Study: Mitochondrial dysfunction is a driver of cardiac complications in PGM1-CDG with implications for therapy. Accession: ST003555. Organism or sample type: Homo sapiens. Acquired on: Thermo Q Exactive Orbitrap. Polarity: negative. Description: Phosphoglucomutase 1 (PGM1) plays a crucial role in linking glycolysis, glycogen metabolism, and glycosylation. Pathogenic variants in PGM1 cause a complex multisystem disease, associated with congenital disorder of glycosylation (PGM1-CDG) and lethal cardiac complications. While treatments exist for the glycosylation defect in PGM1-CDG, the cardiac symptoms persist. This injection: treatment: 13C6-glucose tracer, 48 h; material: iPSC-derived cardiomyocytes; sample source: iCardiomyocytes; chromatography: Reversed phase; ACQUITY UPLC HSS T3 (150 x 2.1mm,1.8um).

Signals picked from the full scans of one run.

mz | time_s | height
475.279 | 1459 | 3.6e7
130.944 | 1459 | 2.0e7
226.144 | 1460 | 1.3e9
453.296 | 1460 | 2.8e8
170.119 | 1460 | 6.0e7
73.029 | 1460 | 1.1e8
115.921 | 1463 | 3.7e7
73.029 | 1464 | 1.0e8
437.302 | 1465 | 3.9e7
210.150 | 1466 | 4.6e8
115.921 | 1468 | 4.0e7
87.045 | 1469 | 2.1e7
130.944 | 1471 | 2.0e7
115.921 | 1474 | 3.4e7
284.259 | 1475 | 1.8e7
156.103 | 1478 | 2.7e7
156.103 | 1480 | 5.3e7
115.921 | 1484 | 3.8e7
87.045 | 1484 | 2.1e7
156.103 | 1487 | 6.2e7
115.921 | 1487 | 3.3e7
156.103 | 1488 | 7.5e7
115.921 | 1488 | 3.9e7
141.017 | 1488 | 2.1e7
156.103 | 1490 | 7.8e7
311.197 | 1492 | 1.9e7
298.201 | 1495 | 2.7e7
87.045 | 1497 | 2.1e7
130.944 | 1497 | 1.8e7
115.921 | 1503 | 3.4e7
141.092 | 1504 | 4.1e7
280.191 | 1505 | 4.6e7
141.092 | 1507 | 7.1e7
115.921 | 1509 | 4.2e7
141.017 | 1509 | 2.0e7
115.921 | 1511 | 3.6e7
130.944 | 1511 | 1.9e7
141.017 | 1514 | 2.1e7
115.921 | 1517 | 3.2e7
130.944 | 1517 | 1.7e7
87.045 | 1518 | 2.0e7
115.921 | 1518 | 3.4e7
156.103 | 1521 | 2.4e7
141.017 | 1521 | 2.3e7
212.075 | 1522 | 2.1e7
87.045 | 1523 | 2.6e7
240.160 | 1526 | 1.3e8
87.045 | 1526 | 3.5e7
141.017 | 1530 | 2.3e7
115.921 | 1530 | 2.4e7
141.017 | 1532 | 2.2e7
342.227 | 1534 | 2.5e7
115.921 | 1534 | 2.7e7
141.017 | 1537 | 2.3e7
115.921 | 1538 | 3.0e7
282.207 | 1545 | 2.9e7
115.921 | 1548 | 3.3e7
141.017 | 1548 | 2.3e7
87.045 | 1548 | 2.1e7
130.944 | 1554 | 1.7e7
115.921 | 1555 | 3.0e7
87.045 | 1557 | 2.0e7
115.921 | 1558 | 3.4e7
141.017 | 1558 | 2.3e7
115.921 | 1562 | 3.8e7
130.944 | 1562 | 1.9e7
385.270 | 1566 | 3.0e7
224.165 | 1567 | 7.1e7
141.017 | 1567 | 2.3e7
87.045 | 1568 | 2.2e7
141.017 | 1571 | 2.3e7
115.921 | 1576 | 3.5e7
198.186 | 1576 | 3.7e7
141.017 | 1576 | 2.2e7
87.045 | 1576 | 2.1e7
293.175 | 1579 | 2.7e7
212.075 | 1580 | 2.4e7
141.017 | 1580 | 2.3e7
87.045 | 1581 | 2.0e7
115.921 | 1583 | 3.4e7
343.259 | 1585 | 2.1e7
141.017 | 1587 | 2.2e7
130.944 | 1588 | 1.8e7
399.322 | 1591 | 2.2e7
141.017 | 1595 | 2.2e7
87.045 | 1595 | 2.0e7
280.191 | 1596 | 4.2e7
353.243 | 1597 | 2.1e7
348.264 | 1599 | 4.5e7
341.243 | 1607 | 2.5e7
141.017 | 1607 | 2.2e7
115.921 | 1610 | 3.0e7
141.017 | 1611 | 2.1e7
265.228 | 1613 | 4.2e7
115.921 | 1613 | 3.5e7
130.944 | 1613 | 1.9e7
115.921 | 1615 | 3.3e7
130.944 | 1615 | 1.8e7
115.921 | 1616 | 3.6e7
87.045 | 1618 | 2.1e7
268.191 | 1619 | 1.8e7
367.259 | 1621 | 2.4e8
87.045 | 1621 | 2.2e7
87.045 | 1622 | 2.1e7
157.123 | 1625 | 2.3e7
115.921 | 1630 | 2.6e7
326.305 | 1632 | 1.0e8
399.322 | 1637 | 3.7e7
115.921 | 1641 | 3.5e7
342.227 | 1642 | 3.1e7
230.176 | 1645 | 2.9e7
115.921 | 1646 | 3.3e7
115.921 | 1655 | 3.4e7
115.921 | 1658 | 3.2e7
130.944 | 1659 | 1.7e7
326.305 | 1664 | 4.2e7
87.045 | 1664 | 2.3e7
282.207 | 1665 | 9.0e7
312.217 | 1666 | 1.8e7
115.921 | 1680 | 3.0e7
87.045 | 1681 | 2.0e7
115.921 | 1688 | 3.3e7
130.944 | 1688 | 1.8e7
282.207 | 1691 | 1.7e8
342.227 | 1691 | 7.8e7
142.124 | 1691 | 2.5e7
87.045 | 1691 | 2.1e7
284.222 | 1696 | 2.6e7
344.243 | 1696 | 2.0e7
115.921 | 1701 | 2.5e7
115.921 | 1706 | 2.6e7
326.233 | 1713 | 1.4e8
265.147 | 1720 | 3.6e7
87.045 | 1724 | 2.0e7
87.045 | 1732 | 2.0e7
115.921 | 1735 | 2.7e7
115.921 | 1740 | 2.3e7
115.921 | 1746 | 2.4e7
115.921 | 1751 | 2.4e7
87.045 | 1752 | 1.8e7
115.921 | 1754 | 2.7e7
328.248 | 1755 | 2.8e7
87.045 | 1755 | 1.8e7
115.921 | 1758 | 2.8e7
87.045 | 1758 | 2.0e7
311.168 | 1761 | 3.7e7
115.921 | 1765 | 2.7e7
115.921 | 1767 | 2.4e7
115.921 | 1769 | 2.2e7
115.921 | 1772 | 2.2e7
210.150 | 1772 | 1.9e7
87.045 | 1773 | 1.9e7
115.921 | 1775 | 2.4e7
222.314 | 1775 | 1.7e7
87.045 | 1778 | 1.8e7
87.045 | 1779 | 1.9e7
87.045 | 1785 | 1.9e7
325.183 | 1785 | 2.2e7
344.243 | 1792 | 2.7e7
87.045 | 1798 | 1.8e7
115.921 | 1806 | 2.1e7
87.045 | 1809 | 1.8e7
400.306 | 1813 | 2.4e7
87.045 | 1815 | 1.8e7
87.045 | 1828 | 1.8e7
87.045 | 1834 | 1.8e7
87.045 | 1839 | 1.8e7
254.371 | 1841 | 1.5e8
87.045 | 1844 | 1.8e7
254.370 | 1844 | 1.1e9
212.075 | 1845 | 4.5e7
253.364 | 1845 | 4.3e8
212.075 | 1847 | 4.3e7
509.749 | 1848 | 1.7e8
254.370 | 1848 | 2.7e9
253.364 | 1848 | 7.8e8
508.743 | 1848 | 9.4e7
507.737 | 1848 | 3.3e7
252.358 | 1849 | 1.5e8
251.352 | 1849 | 3.5e7
314.391 | 1849 | 3.1e7
87.045 | 1849 | 1.7e7
115.921 | 1850 | 2.4e7
115.921 | 1852 | 2.6e7
87.045 | 1857 | 1.8e7
87.045 | 1860 | 1.8e7
115.921 | 1860 | 2.3e7
212.075 | 1861 | 4.7e7
87.045 | 1863 | 1.8e7
212.075 | 1864 | 4.6e7
438.359 | 1865 | 3.7e7
115.921 | 1868 | 2.3e7
427.390 | 1869 | 2.2e7
87.045 | 1871 | 1.8e7
115.921 | 1876 | 2.4e7
87.045 | 1887 | 1.8e7
87.045 | 1890 | 1.7e7
115.921 | 1894 | 1.8e7
87.045 | 1897 | 1.7e7
695.311 | 1904 | 2.4e7
